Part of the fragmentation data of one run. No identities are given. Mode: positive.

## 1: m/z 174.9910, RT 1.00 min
strong (>30%): 174.992
medium (5-30%): 157.014 156.980 155.989 153.032 148.974 140.959 139.965 138.966 133.965

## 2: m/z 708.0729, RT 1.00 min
strong (>30%): 708.075 602.075 582.068
medium (5-30%): 706.053 691.981 691.065 690.058 689.125 688.074 672.039 668.067 652.780 648.055 642.071 634.808 622.092 603.096 601.994 579.078 562.078 540.059 521.139 520.048 518.056 498.029 478.022 476.802 456.020 394.004 373.998 330.999 112.062
weak (<5%): 670.102 475.852 417.884

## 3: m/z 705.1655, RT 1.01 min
strong (>30%): 690.072 602.071
medium (5-30%): 691.057 689.079 688.068 686.066 680.081 670.050 668.051 644.067 622.078 603.088 582.079 562.059 540.053 540.007 500.037 498.073 414.016
weak (<5%): 688.335 670.116 669.103 655.465 648.059 625.363 622.286 620.054 584.634 583.067 580.581 576.068 545.974 539.417 520.061 478.049 472.008

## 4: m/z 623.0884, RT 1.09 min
strong (>30%): 623.090 558.068 540.056 478.034
medium (5-30%): 541.062 477.039 476.039 458.029 456.030 416.012 414.019 396.011 394.009 392.017 353.985 351.994 333.978 331.980 289.969 287.972 204.981 191.091 126.002
weak (<5%): 559.075 479.053 371.998 354.978 352.976 309.986 290.959 288.947 267.967 247.957 245.959 237.092 212.931

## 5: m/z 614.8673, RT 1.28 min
strong (>30%): 531.206 274.897 258.923 249.085 207.069 190.929 122.936
medium (5-30%): 612.300 547.186 532.205 515.227 493.250 394.918 371.064 351.123 341.054 333.109 330.180 329.058 325.060 305.129 305.107 291.097 276.895 251.053 242.947 235.072 235.045 223.044 219.070 206.905 196.888 191.093 174.957 124.933 106.962

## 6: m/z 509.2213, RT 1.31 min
strong (>30%): 509.224
medium (5-30%): 491.228 411.147 322.096 321.090 311.133 305.110 273.059 233.102 233.011 223.047 207.070 196.884 164.932 135.989 122.935
weak (<5%): 467.398 410.075 379.117 332.045 320.990 313.087 298.069 289.018 282.152 281.116 277.944 271.142 257.079 235.057 232.035 219.097 211.131 181.987 180.913 116.086

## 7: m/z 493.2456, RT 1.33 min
strong (>30%): 493.243 305.111
medium (5-30%): 491.264 475.205 364.144 349.169 347.121 335.122 306.117 296.139 295.148 245.092 230.170 211.122 196.887 192.007 181.979 180.917 150.067 150.024 148.090 129.115
weak (<5%): 476.177 472.883 348.143 268.109 259.156 203.069 195.009 191.963 191.121 182.909 157.083 153.051 143.038 128.084

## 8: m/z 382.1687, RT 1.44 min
strong (>30%): 220.100 202.090 159.095
medium (5-30%): 324.123 299.118 297.137 226.089 221.101 218.118 212.071 209.129 203.097 203.075 198.087 189.032 185.075 184.072 174.089 166.068 164.099 158.064 156.084 154.062 146.056 146.004 145.060 143.068 138.068 134.056 127.050 122.079 118.093 114.113 111.049 108.052 97.037

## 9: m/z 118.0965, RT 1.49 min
strong (>30%): 118.096
weak (<5%): 102.929

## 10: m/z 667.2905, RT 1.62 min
strong (>30%): 163.075 145.062 127.050
medium (5-30%): 622.098 325.146 324.159 289.120 146.066 109.041
weak (<5%): 445.231 438.229 362.140 304.121 293.246 271.106 247.077 225.109 213.042 198.141 192.074 164.081 136.052 120.084 97.037

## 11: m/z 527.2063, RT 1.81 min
strong (>30%): 527.207
medium (5-30%): 509.190 365.139 347.127
weak (<5%): 524.908 489.251 467.187 434.661 421.168 381.121 366.137 348.142 314.169 305.120 296.159 283.159 281.095 274.938 272.094 271.159 263.085 261.056 259.060 218.071 212.101 205.042 203.069 197.109 191.055 186.090 172.041 164.095 159.027 157.023 146.062 140.064

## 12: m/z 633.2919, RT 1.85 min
strong (>30%): 291.145 273.131 225.107 208.079
medium (5-30%): 615.265 598.250 597.277 454.185 453.211 435.201 396.126 309.151 293.124 292.127 291.114 276.147 274.126 257.113 256.104 255.123 238.091 237.108 227.107 226.107 226.088 209.084 192.083 176.105 172.072 163.078 147.090 145.063 142.063 134.065 130.061 127.049

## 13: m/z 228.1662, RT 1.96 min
strong (>30%): 169.111 141.114
medium (5-30%): 228.168 194.955 170.110 141.078 124.088 99.064 98.068
weak (<5%): 212.969 211.135 210.093 209.930 202.087 196.088 181.076 168.131 167.157 158.044 150.951 150.023 141.995 127.062 123.107 123.084 113.046 106.062 104.067 100.066 96.089 95.125

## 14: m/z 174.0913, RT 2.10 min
strong (>30%): 128.084 114.065 110.071
medium (5-30%): 167.010 115.070 111.081 97.080
weak (<5%): 129.086 112.079

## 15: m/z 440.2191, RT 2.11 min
strong (>30%): 422.205 260.136 242.124 128.084
medium (5-30%): 423.205 406.195 405.199 404.193 395.216 394.207 384.694 377.205 376.205 350.108 291.077 272.228 262.147 261.143 246.118 243.123 232.137 226.129 216.149 214.128 195.130 194.099 186.130 180.120 173.910 150.076 129.086 127.054 126.103 116.082 100.083 97.035

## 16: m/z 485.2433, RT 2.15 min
strong (>30%): 239.124
medium (5-30%): 453.155 359.253 353.133 337.040 327.048 305.165 302.153 287.152 287.119 269.137 251.128 240.127 238.849 221.105 210.096 191.097 185.071 179.094 166.105 164.086 163.086 162.079 161.104 152.085 151.070 144.079 143.984 136.095 116.961 107.978 100.082 99.055 97.037
weak (<5%): 228.144 110.076

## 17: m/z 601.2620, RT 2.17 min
strong (>30%): 355.148 337.133 259.114
medium (5-30%): 584.265 566.233 565.240 556.277 422.201 421.183 405.178 403.168 385.169 367.154 357.159 356.148 338.133 277.130 272.117 264.126 262.156 260.131 242.122 241.107 228.097 226.088 225.145 220.093 213.117 212.106 195.135 180.083 156.115 148.075 130.058 128.084 127.052

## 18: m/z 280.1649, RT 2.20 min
strong (>30%): 262.153 244.138 216.143
medium (5-30%): 263.161 262.956 245.148 241.151 234.155 217.150 198.133 180.119 161.084 150.102 130.095 127.051 114.103 100.089 97.035
weak (<5%): 239.173 232.162 228.916 220.076 215.887 201.115 188.150 187.113 175.137 168.120 156.129 156.109 134.112 134.078 132.076 114.071 99.063 95.065

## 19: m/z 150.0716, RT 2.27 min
strong (>30%): 135.043 134.073 110.044
medium (5-30%): 128.054 109.058 107.085 106.077 104.060
weak (<5%): 137.064

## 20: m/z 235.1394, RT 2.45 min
strong (>30%): 235.143 110.079
medium (5-30%): 218.122 217.170 217.124 208.148 208.080 207.144 187.155 168.108 162.124 155.105 154.093 152.088 149.009 148.058 143.098 138.070 137.083 137.070 126.066 125.079 123.065 121.095 121.054 118.090 114.035 111.083 110.057 108.079 95.067

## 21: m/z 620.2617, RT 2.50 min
strong (>30%): 540.056 478.035
medium (5-30%): 558.068 541.059 476.037 458.025 456.029 416.010 414.014 394.005 351.994 331.985 290.954 289.969 278.113 260.101
weak (<5%): 602.081 559.072 479.031 412.019 396.002 374.000 372.001 354.976 353.990 352.976 349.999 333.980 329.986 311.976 291.967 287.973 269.963 212.074 204.990 126.002

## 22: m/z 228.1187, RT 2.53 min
strong (>30%): 211.091 141.079
medium (5-30%): 212.971 170.125 170.079 169.078 142.079
weak (<5%): 208.129 204.989 186.136 185.109 184.974 184.129 183.127 180.933 180.099 179.055 167.100 165.119 160.130 151.060 145.963 130.060 128.082 123.074 121.045 116.085 111.092 96.057

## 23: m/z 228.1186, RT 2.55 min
strong (>30%): 141.079
medium (5-30%): 212.974 212.094 211.089 202.987 184.990 169.075 167.096 142.081 112.090
weak (<5%): 213.967 213.127 209.139 194.954 181.073 180.068 177.948 176.952 175.144 166.950 166.092 159.096 155.093 150.064 136.090 134.094

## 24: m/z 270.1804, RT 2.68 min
strong (>30%): 211.127
medium (5-30%): 270.180 212.132 210.142 183.132 165.118 141.077 98.069
weak (<5%): 253.152 211.220 175.117 170.085 165.102 160.097 151.036 142.080 136.088 118.143 117.006 110.088 96.056

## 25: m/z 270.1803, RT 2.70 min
strong (>30%): 211.127
medium (5-30%): 270.181 212.130 183.129 165.115 141.079
weak (<5%): 213.132 210.139 209.105 110.081

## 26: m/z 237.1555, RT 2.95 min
strong (>30%): 237.155 110.081
medium (5-30%): 235.125 224.898 222.965 220.120 209.154 195.135 192.133 184.972 180.011 172.073 166.084 164.134 163.030 150.077 145.979 124.049 121.066 121.050 104.916 95.071
weak (<5%): 156.099 147.167

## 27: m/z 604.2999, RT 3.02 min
strong (>30%): 262.152
medium (5-30%): 604.308 425.225 424.215 406.203 378.216 351.176 329.110 314.158 312.209 280.155 263.159 244.144 227.086 217.154 216.142 196.114 130.102 127.048
weak (<5%): 587.297 355.165 354.150 316.088 312.176 262.203 262.082 245.153 242.120 234.147 203.120 190.026 168.086 156.113 133.124 131.049 97.030

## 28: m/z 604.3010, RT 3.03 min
strong (>30%): 424.221 263.156 262.152 244.141 216.142
medium (5-30%): 588.259 586.306 503.338 490.154 425.228 379.729 378.210 350.079 307.184 300.148 288.172 277.169 275.102 256.105 255.156 246.123 245.143 217.142 208.080 203.977 198.127 196.117 195.132 173.994 152.075 150.102 130.102 127.050 118.096 109.086 97.034

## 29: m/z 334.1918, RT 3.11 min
strong (>30%): 159.129 114.101
medium (5-30%): 313.209 217.098 207.047 203.074 187.122 161.073 160.131 159.089 156.091 149.073 148.074 130.059 105.042 102.062 96.089
weak (<5%): 330.178 324.695 318.150 211.161 205.102 200.057 191.033 181.076 166.029 155.108 152.109 150.114 149.098 132.116 127.103 97.038

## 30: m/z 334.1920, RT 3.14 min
strong (>30%): 159.126
medium (5-30%): 328.115 296.940 269.210 249.087 245.097 232.123 228.079 226.144 222.945 217.106 207.051 205.092 199.086 198.124 196.079 188.078 175.130 164.056 160.161 160.128 159.097 150.065 149.074 148.073 144.971 140.050 136.098 130.061 128.043 126.067 115.106 114.105 110.066
weak (<5%): 243.121 182.058

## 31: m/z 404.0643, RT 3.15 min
strong (>30%): 112.061
medium (5-30%): 389.193 331.690 317.159 307.079 306.078 278.960 238.106 195.125 180.013 177.011 169.116 162.082 138.008 113.065 110.082 99.102
weak (<5%): 357.215 315.152 306.993 245.138 244.206 228.143 211.134 207.100 192.978 182.114 182.057 179.141 176.081 162.033 129.115 127.096 117.065 115.052 97.084

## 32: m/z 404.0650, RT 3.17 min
strong (>30%): 112.061
medium (5-30%): 341.213 306.074 247.154 244.160 223.038 190.081 177.010 162.080 147.099 112.100 101.036 95.036
weak (<5%): 349.674 288.069 282.093 276.047 250.167 241.050 234.084 229.159 228.044 211.934 210.116 191.012 181.154 181.119 175.103 163.087 159.962 157.124 136.063 115.098 114.112 102.050 98.988

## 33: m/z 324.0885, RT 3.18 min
strong (>30%): 112.060
medium (5-30%): 276.222 227.087 213.030 209.075 196.081 179.064 167.102 166.071 136.050 132.112 113.066 112.101
weak (<5%): 228.065 208.100 191.002 176.146 154.135

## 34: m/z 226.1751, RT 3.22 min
strong (>30%): 209.149 125.081
medium (5-30%): 210.143 166.964 155.092 154.087 136.051
weak (<5%): 211.155 208.940 207.131 204.962 200.990 191.963 187.943 182.974 182.151 181.147 172.130 164.028 163.135 154.061 153.079 141.115 138.108 120.093 116.080

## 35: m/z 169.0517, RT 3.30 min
strong (>30%): 169.053 152.023 141.054 96.029
medium (5-30%): 153.021 152.084 151.038 135.077 134.073 126.042 124.026 123.073 114.041 98.047

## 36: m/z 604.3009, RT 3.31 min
strong (>30%): 262.151 244.140
medium (5-30%): 586.297 424.221 263.153 234.158 216.142 196.112 145.062 118.097
weak (<5%): 406.209 264.155 245.141 217.149 198.123 161.081 150.103 130.096 127.051 97.042

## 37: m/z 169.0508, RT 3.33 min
strong (>30%): 169.051 152.021 141.053 96.029
medium (5-30%): 151.038 142.052 126.041 124.025 98.045
weak (<5%): 153.022 145.059 127.043 116.073 114.040 109.013 102.983 98.990 96.060

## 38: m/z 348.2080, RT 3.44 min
strong (>30%): 173.143
medium (5-30%): 334.988 334.069 316.987 311.152 286.161 277.006 276.002 258.018 247.156 231.035 219.118 213.131 203.083 195.101 185.124 180.118 174.148 171.128 171.089 169.059 165.071 157.111 154.068 150.975 130.061 129.115 128.118 127.104 127.050 119.093 112.086 110.118 110.101 101.081 96.094

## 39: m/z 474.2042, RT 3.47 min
strong (>30%): 294.126 276.113 228.087 150.068
medium (5-30%): 456.198 323.159 307.020 305.056 295.131 278.126 277.119 258.104 248.114 230.109 230.090 229.088 220.103 216.072 212.921 212.089 186.094 184.075 182.084 174.060 169.048 162.068 154.064 145.063 143.068 137.057 133.044 130.060 127.051 104.062 104.041 97.035

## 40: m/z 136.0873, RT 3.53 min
strong (>30%): 119.045 110.043 107.058
medium (5-30%): 119.082 118.075 117.070 108.061 106.078

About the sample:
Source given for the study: Colostethus panamansis
Acquired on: maXis
Run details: medium: R2A broth; setting: ventral skin; extract: ethyl acetate
Title: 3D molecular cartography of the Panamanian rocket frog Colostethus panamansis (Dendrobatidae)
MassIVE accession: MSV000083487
